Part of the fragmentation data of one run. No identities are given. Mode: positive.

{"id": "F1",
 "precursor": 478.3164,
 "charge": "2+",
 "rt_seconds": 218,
 "peaks": [[53.369, 5.0], [60.265, 5.0], [68.874, 5.9], [72.958, 5.4], [74.458, 7.1], [75.045, 8.3], [80.894, 5.8], [86.933, 6.5], [88.113, 20.9], [114.695, 6.4], [135.080, 38.0], [138.578, 7.0], [207.969, 7.1], [209.117, 100.0], [212.880, 6.5], [251.165, 20.2], [254.384, 6.7], [295.124, 7.4]]}

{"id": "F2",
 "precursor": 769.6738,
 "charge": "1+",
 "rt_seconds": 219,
 "peaks": [[144.105, 85.7], [146.912, 88.2], [180.987, 90.0], [194.768, 100.0], [391.991, 94.0]]}

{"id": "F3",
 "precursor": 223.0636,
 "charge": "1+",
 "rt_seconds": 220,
 "peaks": [[50.526, 11.3], [51.635, 11.2], [52.583, 13.3], [53.590, 13.4], [54.382, 14.5], [60.064, 12.9], [61.883, 13.4], [62.112, 13.0], [91.058, 17.5], [104.553, 14.0], [113.555, 13.2], [223.064, 100.0]]}

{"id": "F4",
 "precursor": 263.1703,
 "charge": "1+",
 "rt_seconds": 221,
 "peaks": [[50.905, 3.3], [51.077, 3.9], [119.019, 99.1], [137.029, 66.2], [161.040, 37.8], [161.066, 100.0], [179.051, 25.2], [179.076, 87.6], [187.147, 4.7], [203.113, 7.0]]}

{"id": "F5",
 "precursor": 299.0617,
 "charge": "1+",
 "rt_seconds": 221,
 "peaks": [[96.033, 29.5], [156.150, 26.1], [223.873, 32.5], [225.128, 63.2], [241.112, 30.1], [299.061, 100.0]]}

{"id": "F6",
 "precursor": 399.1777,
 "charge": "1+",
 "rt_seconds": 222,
 "peaks": [[78.897, 35.1], [225.278, 45.2], [367.071, 44.4], [399.176, 100.0]]}

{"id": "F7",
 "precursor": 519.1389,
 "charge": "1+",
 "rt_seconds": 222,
 "peaks": [[124.058, 76.3], [174.102, 80.7], [187.944, 92.3], [212.891, 90.1], [299.062, 100.0], [382.323, 96.7]]}

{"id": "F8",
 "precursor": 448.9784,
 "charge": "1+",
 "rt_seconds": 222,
 "peaks": [[52.436, 85.4], [53.824, 54.5], [55.730, 61.4], [58.621, 62.5], [68.338, 67.7], [73.592, 74.3], [107.404, 68.3], [332.301, 100.0], [424.928, 83.9]]}

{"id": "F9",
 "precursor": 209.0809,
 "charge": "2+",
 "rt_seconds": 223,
 "peaks": [[107.049, 7.1], [135.080, 100.0], [149.023, 31.7], [167.055, 14.2]]}

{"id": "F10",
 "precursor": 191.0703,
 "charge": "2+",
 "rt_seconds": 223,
 "peaks": [[57.035, 2.1], [89.650, 2.0], [107.050, 5.4], [121.028, 2.6], [135.081, 17.6], [149.023, 100.0], [167.056, 11.3]]}

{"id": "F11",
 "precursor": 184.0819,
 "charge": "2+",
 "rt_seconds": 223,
 "peaks": [[59.808, 5.2], [62.926, 4.9], [67.220, 5.6], [82.097, 4.7], [94.630, 5.8], [101.009, 10.0], [119.019, 100.0], [137.030, 48.9], [142.035, 38.0], [160.046, 14.8], [161.040, 6.0], [161.066, 12.5], [179.076, 7.3]]}

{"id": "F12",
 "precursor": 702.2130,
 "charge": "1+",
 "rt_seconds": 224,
 "peaks": [[52.296, 78.7], [57.750, 91.0], [58.187, 77.0], [60.767, 76.9], [73.636, 79.4], [103.668, 91.0], [123.649, 84.6], [130.347, 88.0], [139.463, 96.0], [142.138, 97.9], [429.955, 100.0]]}

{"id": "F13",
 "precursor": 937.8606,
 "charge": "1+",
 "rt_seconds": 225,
 "peaks": [[84.052, 100.0], [89.088, 70.4], [158.957, 70.4], [307.373, 76.7]]}

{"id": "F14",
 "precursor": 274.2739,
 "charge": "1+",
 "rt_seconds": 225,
 "peaks": [[101.888, 28.8], [106.885, 32.0], [228.901, 41.0], [274.273, 100.0]]}

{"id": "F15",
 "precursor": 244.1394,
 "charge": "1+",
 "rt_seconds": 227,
 "peaks": [[72.103, 5.8], [101.009, 13.0], [119.019, 100.0], [137.029, 55.7], [142.035, 63.2], [160.046, 28.8], [161.040, 9.7], [161.066, 73.6], [179.076, 63.0], [232.099, 7.1]]}

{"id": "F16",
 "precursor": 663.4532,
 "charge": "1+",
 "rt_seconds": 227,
 "peaks": [[122.845, 78.5], [206.172, 100.0], [295.252, 84.4], [299.749, 96.2], [322.349, 95.9], [545.523, 93.4]]}

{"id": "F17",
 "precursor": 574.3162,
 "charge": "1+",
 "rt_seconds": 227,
 "peaks": [[86.015, 71.3], [147.078, 79.4], [346.712, 81.4], [503.117, 98.6], [571.723, 100.0]]}

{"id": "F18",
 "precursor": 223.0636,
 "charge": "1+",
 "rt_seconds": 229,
 "peaks": [[67.376, 16.4], [67.529, 18.6], [80.825, 16.2], [90.388, 20.4], [90.845, 16.6], [92.065, 18.6], [130.310, 17.5], [140.121, 17.6], [223.063, 100.0]]}

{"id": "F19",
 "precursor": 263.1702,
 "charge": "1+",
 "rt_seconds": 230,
 "peaks": [[110.148, 7.2], [119.019, 100.0], [137.030, 60.1], [148.168, 8.0], [161.039, 50.0], [161.066, 98.9], [179.052, 26.7], [179.076, 92.2]]}

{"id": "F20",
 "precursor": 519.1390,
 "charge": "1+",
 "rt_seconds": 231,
 "peaks": [[60.982, 71.1], [129.091, 87.5], [225.949, 80.6], [299.062, 95.3], [312.918, 100.0], [403.837, 96.4], [425.432, 91.4]]}

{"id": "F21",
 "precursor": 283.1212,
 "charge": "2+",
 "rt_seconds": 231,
 "peaks": [[50.991, 3.4], [57.280, 4.7], [67.642, 4.2], [75.956, 5.3], [82.402, 3.9], [223.063, 57.7], [225.043, 100.0], [227.022, 13.9], [239.585, 5.3]]}

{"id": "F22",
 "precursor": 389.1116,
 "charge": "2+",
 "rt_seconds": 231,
 "peaks": [[53.406, 90.9], [54.464, 75.3], [75.255, 72.0], [88.076, 92.2], [89.670, 86.9], [140.249, 92.7], [150.473, 97.1], [223.065, 94.2], [261.329, 85.6], [279.567, 100.0]]}

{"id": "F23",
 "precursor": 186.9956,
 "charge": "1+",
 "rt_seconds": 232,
 "peaks": [[87.980, 23.9], [88.103, 28.6], [90.933, 24.0], [104.993, 100.0], [163.977, 39.1]]}

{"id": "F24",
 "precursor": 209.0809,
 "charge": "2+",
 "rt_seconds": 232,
 "peaks": [[107.049, 9.3], [135.080, 100.0], [149.023, 28.8], [167.055, 12.1]]}

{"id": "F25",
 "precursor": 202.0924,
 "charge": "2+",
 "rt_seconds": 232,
 "peaks": [[52.022, 7.5], [53.648, 6.5], [61.457, 7.8], [87.461, 8.1], [94.450, 7.2], [116.986, 7.3], [137.030, 7.6], [142.036, 20.1], [145.559, 9.1], [160.045, 100.0], [178.056, 64.7]]}

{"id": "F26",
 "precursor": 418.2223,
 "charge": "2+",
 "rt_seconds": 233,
 "peaks": [[53.862, 5.0], [58.123, 5.4], [71.131, 5.7], [81.816, 5.9], [117.055, 19.2], [135.081, 44.1], [139.129, 7.7], [153.460, 6.0], [161.096, 9.1], [173.096, 9.5], [191.107, 100.0], [209.117, 47.2], [211.631, 7.2], [304.507, 8.3]]}

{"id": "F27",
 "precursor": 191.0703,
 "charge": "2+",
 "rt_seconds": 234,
 "peaks": [[61.111, 2.0], [99.185, 2.1], [107.050, 4.4], [117.072, 2.2], [135.080, 24.4], [149.023, 100.0], [167.034, 4.6], [167.056, 13.7], [169.035, 2.8], [198.204, 2.3]]}

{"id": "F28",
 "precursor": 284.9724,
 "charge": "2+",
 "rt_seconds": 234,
 "peaks": [[53.592, 34.0], [55.341, 45.5], [56.507, 39.7], [65.513, 38.8], [179.339, 43.6], [225.042, 72.5], [225.062, 53.2], [227.041, 100.0], [254.877, 51.6]]}

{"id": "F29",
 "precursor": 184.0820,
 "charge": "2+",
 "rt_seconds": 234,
 "peaks": [[64.268, 6.7], [77.970, 7.6], [91.923, 9.0], [98.986, 8.7], [119.019, 100.0], [131.755, 7.1], [137.030, 63.9], [142.035, 40.9], [158.035, 8.9], [160.046, 12.9], [161.066, 10.1], [161.485, 7.9], [179.078, 7.0], [186.098, 7.4]]}

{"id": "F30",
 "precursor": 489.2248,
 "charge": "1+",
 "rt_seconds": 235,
 "peaks": [[50.108, 51.4], [198.116, 62.3], [239.048, 72.6], [489.221, 100.0]]}

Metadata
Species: Homo sapiens
Instrument: Thermo Scientific Q Exactive Orbitrap
Sample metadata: clinical group: secondary progressive multiple sclerosis; treatment: intracerebroventricular transplantation of allogeneic neural stem cells; material: cerebrospinal fluid; method: lipidomics positive mode; time: 1 month after transplantation; time group: FU1
Study: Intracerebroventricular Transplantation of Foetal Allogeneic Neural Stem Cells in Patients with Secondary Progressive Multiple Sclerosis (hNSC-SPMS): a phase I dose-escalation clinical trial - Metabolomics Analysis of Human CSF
